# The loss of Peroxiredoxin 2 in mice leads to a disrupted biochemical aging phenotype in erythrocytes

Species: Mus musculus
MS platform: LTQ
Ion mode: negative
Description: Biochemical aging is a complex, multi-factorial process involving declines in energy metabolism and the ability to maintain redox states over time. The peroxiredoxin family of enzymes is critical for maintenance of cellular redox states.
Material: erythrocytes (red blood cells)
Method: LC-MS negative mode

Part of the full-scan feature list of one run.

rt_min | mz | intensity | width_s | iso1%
5.69 | 836.2 | 2.6e4 | 7 | 61
5.69 | 452.4 | 2.0e4 | 2 | -
5.70 | 309.3 | 1.0e5 | 2 | 28
5.70 | 496.7 | 6.3e4 | 2 | 38
5.70 | 514.6 | 3.8e4 | 2 | -
5.70 | 453.3 | 3.6e4 | 2 | 26
5.70 | 527.4 | 2.2e4 | 3 | -
5.70 | 513.7 | 1.6e4 | 2 | -
5.71 | 403.4 | 6.6e4 | 38 | -
5.73 | 219.2 | 1.5e5 | 2 | 16
5.73 | 106.3 | 4.8e4 | 4 | -
5.73 | 835.2 | 3.0e4 | 8 | -
5.73 | 355.2 | 2.3e4 | 2 | 35
5.73 | 886.1 | 1.5e4 | 11 | -
5.73 | 407.3 | 1.5e4 | 6 | -
5.74 | 856.2 | 1.5e4 | 5 | 70
5.75 | 334.6 | 4.1e4 | 2 | 25
5.75 | 478.3 | 3.2e4 | 2 | 26
5.75 | 333.4 | 2.3e4 | 43 | -
5.75 | 617.9 | 2.2e4 | 2 | -
5.76 | 528.3 | 3.3e4 | 2 | 29
5.76 | 339.4 | 2.1e4 | 4 | 26
5.76 | 293.3 | 2.1e4 | 2 | 25
5.77 | 452.3 | 9.1e4 | 2 | 22
5.77 | 874.6 | 5.1e4 | 38 | -
5.77 | 594.0 | 4.2e4 | 2 | 49
5.77 | 580.0 | 2.1e4 | 3 | -
5.77 | 175.1 | 1.9e4 | 33 | -
5.77 | 245.2 | 4.3e4 | 2 | 20
5.78 | 297.4 | 5.1e4 | 2 | -
5.79 | 887.0 | 2.1e4 | 10 | -
5.79 | 506.4 | 1.8e4 | 13 | -
5.80 | 406.6 | 2.6e4 | 22 | -
5.80 | 518.5 | 1.7e4 | 42 | -
5.81 | 617.9 | 2.5e4 | 2 | 39
5.81 | 478.3 | 1.9e5 | 2 | 27
5.81 | 710.9 | 2.9e4 | 2 | 33
5.81 | 179.1 | 1.8e4 | 50 | -
5.83 | 662.7 | 1.9e4 | 8 | 55
5.84 | 594.0 | 1.1e5 | 2 | 31
5.84 | 834.3 | 7.2e4 | 6 | -
5.84 | 580.1 | 6.4e4 | 2 | 35
5.85 | 405.5 | 2.0e4 | 31 | -
5.86 | 172.4 | 2.4e4 | 40 | -
5.86 | 620.6 | 2.2e4 | 33 | -
5.87 | 350.6 | 8.1e4 | 2 | 26
5.87 | 559.5 | 3.2e4 | 35 | -
5.87 | 349.6 | 1.8e4 | 2 | -
5.88 | 873.5 | 6.7e4 | 38 | -
5.88 | 436.4 | 3.3e4 | 2 | 30
5.88 | 808.2 | 1.7e4 | 7 | -
5.89 | 833.7 | 8.4e4 | 12 | -
5.89 | 821.2 | 2.1e4 | 17 | -
5.89 | 804.2 | 1.8e4 | 14 | -
5.90 | 790.5 | 2.9e4 | 15 | -
5.90 | 404.4 | 2.8e4 | 37 | -
5.90 | 876.6 | 1.5e4 | 36 | -
5.91 | 570.0 | 4.3e4 | 2 | 30
5.91 | 556.1 | 2.7e4 | 2 | 35
5.92 | 311.4 | 1.9e5 | 2 | 22
5.92 | 789.5 | 3.5e4 | 33 | -
5.92 | 183.2 | 2.7e4 | 61 | -
5.92 | 792.5 | 2.5e4 | 11 | 58
5.93 | 791.6 | 1.9e4 | 13 | -
5.93 | 474.0 | 5.2e4 | 2 | -
5.93 | 803.0 | 3.0e4 | 11 | -
5.93 | 462.3 | 2.7e4 | 2 | 26
5.93 | 475.3 | 2.2e4 | 5 | -
5.94 | 106.2 | 5.1e4 | 6 | -
5.94 | 459.5 | 2.1e4 | 5 | -
5.94 | 870.3 | 2.1e4 | 2 | -
5.95 | 835.1 | 4.9e4 | 9 | -
5.95 | 185.1 | 3.6e4 | 50 | -
5.95 | 347.4 | 2.2e4 | 36 | -
5.95 | 186.1 | 5.6e4 | 59 | -
5.95 | 820.2 | 3.9e4 | 20 | -
5.95 | 808.3 | 2.0e4 | 5 | -
5.96 | 337.4 | 3.7e4 | 2 | 32
5.97 | 842.1 | 2.8e4 | 18 | 62
5.97 | 791.9 | 1.9e4 | 3 | -
5.98 | 106.8 | 1.0e5 | 29 | -
5.98 | 856.2 | 7.8e4 | 9 | 47
5.98 | 834.2 | 7.4e4 | 5 | -
5.98 | 406.3 | 2.3e4 | 4 | -
5.98 | 330.7 | 1.7e4 | 6 | -
5.98 | 596.3 | 1.5e4 | 3 | -
5.99 | 846.4 | 2.1e4 | 4 | 57
6.00 | 833.6 | 7.2e4 | 5 | -
6.00 | 855.3 | 2.2e4 | 6 | -
6.00 | 667.7 | 1.8e4 | 3 | 23
6.00 | 570.0 | 6.2e5 | 2 | 23
6.00 | 556.1 | 3.0e5 | 2 | 26
6.00 | 480.3 | 9.3e4 | 3 | 33
6.00 | 339.3 | 6.2e4 | 2 | 20
6.00 | 541.6 | 4.0e4 | 3 | 30
6.00 | 540.3 | 2.8e4 | 2 | -
6.00 | 639.7 | 2.2e4 | 3 | 61
6.00 | 500.0 | 2.1e4 | 2 | 24
6.00 | 277.2 | 2.0e4 | 42 | -
6.00 | 367.5 | 2.0e4 | 4 | -
6.00 | 530.3 | 1.6e4 | 2 | -
6.01 | 835.2 | 3.2e4 | 7 | -
6.02 | 653.8 | 1.5e4 | 3 | 32
6.03 | 717.5 | 2.4e4 | 35 | -
6.04 | 345.4 | 2.4e5 | 37 | -
6.06 | 777.0 | 8.7e4 | 12 | -
6.06 | 885.5 | 6.6e4 | 7 | 54
6.06 | 855.9 | 5.1e4 | 11 | -
6.06 | 261.3 | 1.4e4 | 3 | -
6.07 | 346.4 | 6.9e4 | 37 | -
6.07 | 763.1 | 4.0e4 | 12 | 50
6.07 | 597.0 | 2.1e4 | 3 | -
6.08 | 596.0 | 7.7e4 | 2 | 27
6.08 | 806.2 | 3.7e4 | 5 | -
6.08 | 582.1 | 3.2e4 | 3 | 43
6.08 | 595.5 | 1.8e4 | 6 | -
6.08 | 517.5 | 2.8e4 | 36 | -
6.08 | 566.6 | 2.3e4 | 19 | 52
6.09 | 480.3 | 8.1e4 | 3 | 26
6.09 | 173.0 | 7.9e4 | 33 | 9
6.09 | 806.5 | 3.5e4 | 6 | 69
6.09 | 760.6 | 2.6e4 | 35 | -
6.09 | 325.4 | 2.0e4 | 2 | 35
6.10 | 778.1 | 4.0e4 | 9 | -
6.10 | 875.6 | 2.8e4 | 39 | -
6.10 | 560.6 | 1.9e4 | 21 | -
6.10 | 645.8 | 1.5e4 | 9 | -
6.11 | 773.6 | 1.6e4 | 11 | -
6.12 | 835.5 | 2.1e4 | 3 | -
6.12 | 649.7 | 2.0e4 | 34 | -
6.13 | 536.5 | 2.6e4 | 11 | 49
6.13 | 647.7 | 1.8e4 | 12 | -
6.14 | 766.4 | 2.4e4 | 12 | -
6.14 | 164.2 | 1.4e4 | 52 | -
6.15 | 166.1 | 1.7e4 | 48 | -
6.16 | 648.6 | 3.9e4 | 34 | -
6.16 | 862.0 | 1.7e4 | 13 | 53
6.16 | 135.1 | 1.5e4 | 60 | -
6.16 | 373.5 | 1.5e4 | 3 | -
6.17 | 646.7 | 2.4e4 | 23 | -
6.18 | 886.0 | 1.9e4 | 3 | 74
6.19 | 718.6 | 1.6e4 | 21 | -
6.20 | 465.3 | 1.8e5 | 3 | 26
6.20 | 526.8 | 4.6e4 | 3 | 38
6.20 | 804.4 | 1.6e4 | 4 | -
6.21 | 782.4 | 1.4e5 | 4 | 49
6.21 | 165.1 | 3.3e4 | 59 | -
6.22 | 860.1 | 2.3e4 | 9 | -
6.22 | 862.5 | 1.6e4 | 6 | 60
6.24 | 872.3 | 1.5e4 | 6 | -
6.24 | 880.2 | 1.4e4 | 3 | -
6.24 | 832.5 | 1.2e5 | 6 | 55
6.24 | 105.9 | 1.6e4 | 2 | -
6.25 | 409.4 | 1.0e5 | 3 | 31
6.25 | 857.5 | 2.7e4 | 5 | 66
6.25 | 861.7 | 2.4e4 | 5 | -
6.25 | 859.7 | 2.1e4 | 5 | -
6.25 | 506.4 | 1.5e4 | 21 | -
6.26 | 879.9 | 1.9e4 | 7 | 68
6.27 | 822.2 | 2.1e4 | 10 | 51
6.27 | 846.2 | 2.0e4 | 7 | 64
6.28 | 854.3 | 4.3e4 | 3 | 61
6.28 | 866.2 | 2.4e4 | 7 | 64
6.29 | 159.0 | 4.0e4 | 19 | -
6.30 | 145.0 | 1.5e5 | 8 | -
6.31 | 228.9 | 2.6e4 | 7 | -
6.35 | 161.1 | 1.6e4 | 26 | -
6.35 | 163.2 | 1.5e4 | 56 | -
6.37 | 190.3 | 9.6e4 | 5 | 13
6.37 | 189.3 | 2.2e4 | 5 | -
6.37 | 213.2 | 3.9e5 | 11 | 14
6.37 | 255.3 | 8.0e4 | 16 | -
6.37 | 199.2 | 1.6e4 | 10 | -
6.38 | 158.3 | 4.0e4 | 6 | -
6.42 | 254.4 | 2.0e5 | 14 | -
6.42 | 253.4 | 6.6e4 | 13 | -
6.42 | 227.2 | 2.2e4 | 12 | -
6.43 | 133.2 | 1.2e5 | 6 | -
6.43 | 99.2 | 8.4e4 | 6 | 6
6.45 | 151.1 | 1.8e4 | 61 | -
